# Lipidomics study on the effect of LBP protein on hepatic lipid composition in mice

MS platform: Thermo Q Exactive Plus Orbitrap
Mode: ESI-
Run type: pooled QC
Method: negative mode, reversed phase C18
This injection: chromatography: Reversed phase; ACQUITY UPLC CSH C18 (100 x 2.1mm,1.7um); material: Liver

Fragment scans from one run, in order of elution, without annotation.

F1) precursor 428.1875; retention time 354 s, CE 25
<pre>
[99.925]=0.65
[100.933]=0.06
[109.955]=0.03
[112.005]=0.03
[115.920]=0.70
[116.928]=0.17
[118.899]=0.08
[144.922]=0.31
[161.894]=0.06
[184.199]=0.03
[291.883]=0.05
[301.213]=0.11
[383.189]=1.00
[392.201]=0.17
</pre>

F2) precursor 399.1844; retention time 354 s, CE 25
<pre>
[92.927]=0.02
[101.938]=0.02
[115.919]=0.13
[148.918]=0.04
[163.992]=0.02
[194.923]=0.04
[315.983]=0.02
[367.194]=0.08
[399.184]=1.00
</pre>

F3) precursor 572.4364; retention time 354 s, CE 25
<pre>
[104.069]=0.01
[115.966]=0.01
[143.106]=0.01
[191.145]=0.01
[286.711]=0.01
[301.204]=0.03
[301.242]=0.02
[414.395]=0.01
[572.436]=1.00
</pre>

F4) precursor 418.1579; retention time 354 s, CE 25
<pre>
[88.541]=0.16
[92.220]=0.15
[134.894]=0.27
[148.210]=0.13
[155.667]=0.14
[166.221]=0.14
[231.423]=0.17
[382.185]=0.17
[383.188]=1.00
</pre>

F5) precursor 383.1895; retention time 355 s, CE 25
<pre>
[99.925]=0.04
[100.932]=0.02
[115.920]=0.04
[116.928]=0.18
[301.220]=0.01
[339.200]=0.03
[353.181]=0.02
[371.190]=0.03
[383.189]=1.00
</pre>

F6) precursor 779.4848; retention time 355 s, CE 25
<pre>
[168.039]=0.04
[216.815]=0.04
[245.227]=0.09
[255.233]=0.12
[256.237]=0.04
[279.198]=0.06
[279.233]=1.00
[289.217]=0.81
[301.221]=0.10
[344.232]=0.07
[468.299]=0.04
[537.125]=0.04
[623.671]=0.04
[779.491]=0.70
</pre>

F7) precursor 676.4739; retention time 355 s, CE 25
<pre>
[93.980]=0.01
[99.924]=0.06
[112.984]=0.04
[168.038]=0.03
[283.263]=0.04
[301.231]=0.06
[309.279]=0.03
[358.281]=0.02
[366.187]=0.23
[392.203]=0.28
[676.474]=1.00
</pre>

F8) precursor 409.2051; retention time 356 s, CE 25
<pre>
[99.925]=0.07
[100.933]=0.01
[115.920]=0.05
[116.928]=0.19
[117.935]=0.01
[347.204]=0.01
[365.215]=0.02
[379.194]=0.02
[397.206]=0.02
[405.172]=0.01
[409.205]=1.00
</pre>

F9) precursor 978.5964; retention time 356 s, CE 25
<pre>
[227.257]=1.00
[294.753]=0.41
[301.208]=0.40
[303.016]=0.38
[303.234]=0.58
[313.970]=0.40
[553.835]=0.41
[785.524]=0.42
[842.508]=0.69
[879.346]=0.50
</pre>

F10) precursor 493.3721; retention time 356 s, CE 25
<pre>
[85.902]=0.01
[115.124]=0.01
[168.040]=0.01
[301.227]=0.01
[407.351]=0.01
[447.237]=0.01
[493.372]=1.00
</pre>

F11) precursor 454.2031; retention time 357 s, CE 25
<pre>
[99.925]=0.67
[100.933]=0.09
[115.920]=0.69
[116.928]=0.16
[144.922]=0.35
[227.222]=0.08
[227.245]=0.13
[301.199]=0.07
[301.234]=0.10
[392.653]=0.06
[409.205]=1.00
[409.263]=0.08
</pre>

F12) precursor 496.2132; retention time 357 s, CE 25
<pre>
[76.101]=0.15
[78.992]=0.15
[99.925]=0.50
[115.920]=0.59
[116.928]=0.44
[144.923]=0.42
[168.046]=0.18
[175.941]=0.28
[200.081]=0.14
[297.304]=0.17
[301.204]=0.24
[301.239]=0.33
[406.374]=0.19
[412.234]=0.19
[440.224]=1.00
[442.239]=0.28
[452.224]=0.64
[483.208]=0.67
[496.216]=0.65
</pre>

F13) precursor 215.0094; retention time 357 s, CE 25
<pre>
[214.961]=0.01
[214.970]=0.01
[215.009]=1.00
[215.048]=0.01
[215.059]=0.01
[215.128]=0.01
</pre>

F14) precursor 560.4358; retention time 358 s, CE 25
<pre>
[140.105]=0.01
[560.435]=1.00
</pre>

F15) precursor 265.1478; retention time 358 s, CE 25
<pre>
[96.959]=0.06
[265.148]=1.00
</pre>

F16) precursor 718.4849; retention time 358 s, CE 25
<pre>
[99.925]=0.04
[116.927]=0.06
[270.046]=0.02
[301.200]=0.05
[301.237]=0.06
[353.090]=0.02
[409.205]=1.00
[658.503]=0.08
</pre>

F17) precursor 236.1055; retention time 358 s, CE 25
<pre>
[87.924]=0.11
[103.919]=0.33
[110.939]=0.03
[123.946]=0.07
[136.038]=0.04
[146.938]=0.11
[168.027]=0.16
[190.928]=0.04
[192.116]=0.04
[236.105]=1.00
</pre>

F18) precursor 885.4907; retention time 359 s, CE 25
<pre>
[152.995]=0.03
[229.196]=0.03
[279.233]=1.00
[283.243]=0.21
[327.233]=0.60
[507.276]=0.01
[555.277]=0.01
[817.503]=0.88
[825.552]=0.01
</pre>

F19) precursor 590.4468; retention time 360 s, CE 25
<pre>
[120.006]=0.01
[129.886]=0.01
[168.044]=0.01
[227.164]=0.02
[301.210]=0.01
[346.857]=0.01
[378.465]=0.01
[546.246]=0.01
[590.447]=1.00
</pre>

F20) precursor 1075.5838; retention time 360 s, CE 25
<pre>
[115.920]=1.00
[158.975]=0.48
[301.221]=0.04
[341.024]=0.05
[638.203]=0.05
</pre>

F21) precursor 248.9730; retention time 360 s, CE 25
<pre>
[112.985]=0.03
[248.973]=1.00
</pre>

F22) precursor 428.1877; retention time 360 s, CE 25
<pre>
[99.925]=0.67
[115.920]=0.66
[116.928]=0.20
[144.923]=0.22
[167.005]=0.06
[294.309]=0.05
[301.228]=0.16
[383.189]=1.00
[392.203]=0.11
</pre>

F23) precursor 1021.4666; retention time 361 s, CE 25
<pre>
[98.114]=0.04
[112.984]=0.07
[279.233]=0.58
[283.243]=0.17
[301.233]=0.05
[327.234]=0.43
[797.042]=0.05
[817.503]=1.00
</pre>

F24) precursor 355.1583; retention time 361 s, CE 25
<pre>
[86.890]=0.04
[89.057]=0.03
[99.925]=0.08
[115.919]=0.04
[116.927]=0.24
[343.160]=0.07
[355.158]=1.00
</pre>

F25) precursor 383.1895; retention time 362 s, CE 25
<pre>
[99.925]=0.05
[115.920]=0.04
[116.928]=0.19
[117.935]=0.01
[339.200]=0.02
[353.178]=0.02
[371.190]=0.03
[383.189]=1.00
</pre>

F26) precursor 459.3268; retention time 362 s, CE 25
<pre>
[114.837]=0.01
[226.813]=0.01
[301.201]=0.01
[301.234]=0.01
[427.152]=0.04
[459.327]=1.00
</pre>

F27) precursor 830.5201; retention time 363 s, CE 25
<pre>
[79.968]=0.20
[110.928]=0.25
[114.856]=0.22
[221.118]=0.27
[244.293]=0.21
[269.987]=0.22
[279.233]=0.37
[283.264]=1.00
[301.223]=0.98
[343.012]=0.21
[529.748]=0.23
[770.573]=0.28
</pre>

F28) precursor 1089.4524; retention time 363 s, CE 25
<pre>
[112.984]=0.16
[115.919]=0.13
[263.848]=0.09
[279.232]=0.38
[303.231]=0.17
[310.067]=0.09
[327.230]=0.23
[817.505]=1.00
</pre>

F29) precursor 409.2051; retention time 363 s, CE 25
<pre>
[99.925]=0.07
[115.920]=0.06
[116.928]=0.19
[117.935]=0.01
[264.929]=0.01
[301.202]=0.01
[301.242]=0.01
[365.215]=0.02
[365.312]=0.01
[379.190]=0.02
[397.205]=0.02
[405.174]=0.01
[409.205]=1.00
</pre>

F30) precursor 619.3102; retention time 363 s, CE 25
<pre>
[80.929]=0.09
[91.021]=0.14
[115.920]=0.85
[158.975]=1.00
[168.022]=0.09
[301.220]=0.36
[417.922]=0.10
[429.900]=0.11
[530.982]=0.10
</pre>
